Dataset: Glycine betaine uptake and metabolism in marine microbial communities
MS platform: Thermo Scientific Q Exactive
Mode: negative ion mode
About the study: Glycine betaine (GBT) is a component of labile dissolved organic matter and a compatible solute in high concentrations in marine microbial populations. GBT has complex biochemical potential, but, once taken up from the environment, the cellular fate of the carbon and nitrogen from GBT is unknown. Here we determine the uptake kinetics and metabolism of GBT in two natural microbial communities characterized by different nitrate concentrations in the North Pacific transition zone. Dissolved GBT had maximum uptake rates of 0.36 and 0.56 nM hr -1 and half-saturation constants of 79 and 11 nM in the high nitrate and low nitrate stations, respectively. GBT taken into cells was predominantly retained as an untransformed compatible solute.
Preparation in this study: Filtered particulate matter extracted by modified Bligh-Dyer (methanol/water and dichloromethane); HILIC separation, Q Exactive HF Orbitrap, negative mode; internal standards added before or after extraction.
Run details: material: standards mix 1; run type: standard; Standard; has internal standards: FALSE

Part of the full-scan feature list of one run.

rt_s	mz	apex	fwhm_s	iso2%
822	148.0507	6.6e5	5	-
822	134.0350	6.6e5	3	-
822	150.0664	6.3e5	4	-
822	105.0447	5.6e5	4	-
822	120.0556	5.1e5	3	-
822	107.0240	4.6e5	6	-
822	95.0239	4.5e5	6	-
822	121.0508	4.2e5	5	-
822	123.0553	4.1e5	8	-
822	157.0512	4.0e5	6	-
822	81.0446	3.7e5	5	-
822	159.0668	3.2e5	25	-
822	74.0235	2.8e5	84	-
822	114.0185	2.8e5	3	-
822	214.0804	1.7e5	35	-
823	216.9092	3.5e5	16	-
824	61.0165	9.1e5	9	-
824	184.9851	3.3e5	21	-
825	176.9319	1.8e5	43	-
827	60.8695	7.1e5	16	-
828	109.0396	8.3e5	9	-
828	132.0557	6.8e5	6	-
828	118.0400	2.8e5	11	-
828	131.0353	2.7e5	6	-
828	171.0668	2.5e5	5	-
828	157.0512	2.0e5	6	-
828	130.0401	2.0e5	6	-
829	227.8567	2.3e5	52	-
832	88.9869	8.0e5	21	-
832	227.8602	1.9e5	25	-
832	105.9348	1.5e5	41	-
833	61.0269	3.4e5	44	-
833	72.0079	1.9e5	27	-
833	237.1243	9.8e4	6	-
834	115.0390	1.6e5	42	-
834	87.0188	1.6e5	126	-
835	171.1384	1.6e5	9	-
836	133.0510	1.6e5	11	-
836	116.9334	1.1e5	9	-
837	147.0667	1.5e5	8	-
838	60.9570	2.6e5	11	-
838	166.9744	2.4e5	17	-
839	99.0188	1.3e5	15	-
840	227.8602	2.1e5	10	-
840	213.0729	1.6e5	35	-
842	78.9578	2.6e5	21	-
842	148.9610	1.2e5	15	-
846	166.0535	2.1e5	47	-
846	61.0096	1.6e5	7	-
847	60.8695	6.5e5	15	-
847	96.9686	2.3e5	30	-
847	177.0776	1.2e5	8	-
850	92.0494	1.8e5	51	-
850	80.0105	1.7e5	30	-
850	115.0390	1.7e5	9	-
851	135.9442	1.1e5	23	-
852	143.1068	2.7e5	21	-
853	116.9334	9.9e4	12	-
854	227.8591	2.6e5	37	-
857	60.8695	7.2e5	10	-
857	134.0462	1.1e5	10	-
858	157.0511	2.6e5	25	-
858	175.0618	2.0e5	13	-
858	107.0240	2.0e5	9	-
858	137.0347	8.4e4	7	-
859	145.0510	6.4e5	6	-
859	91.0290	5.5e5	16	-
859	120.0555	3.3e5	6	-
859	130.0401	2.5e5	22	-
859	147.0667	1.9e5	23	-
859	162.0665	1.4e5	17	-
859	61.0269	3.2e5	25	-
859	124.0505	2.1e5	25	-
859	72.0079	1.4e5	24	-
860	403.5557	9.1e4	8	-
861	114.9351	2.0e5	61	-
861	133.0510	2.0e5	23	-
861	110.0349	1.7e5	20	-
863	107.0433	2.1e5	26	-
863	97.0396	1.5e5	16	-
863	213.0730	1.4e5	8	-
863	198.0781	1.2e5	18	-
864	138.0187	1.6e5	55	-
864	129.0911	1.5e5	10	-
864	171.1383	1.1e5	15	-
864	136.9391	8.9e4	7	-
865	123.9010	1.6e5	83	-
865	112.9981	9.6e4	12	-
866	60.9731	1.4e5	9	-
866	105.9348	1.1e5	19	-
866	222.9147	1.0e5	6	-
867	159.0667	2.3e5	26	-
870	60.8695	7.5e5	12	-
870	61.0358	3.3e5	70	-
870	114.9350	1.6e5	9	-
870	101.0233	1.2e5	47	-
871	61.0034	3.1e5	21	-
871	88.9868	1.3e5	20	-
873	162.9593	1.2e5	16	-
874	105.9348	1.6e5	4	-
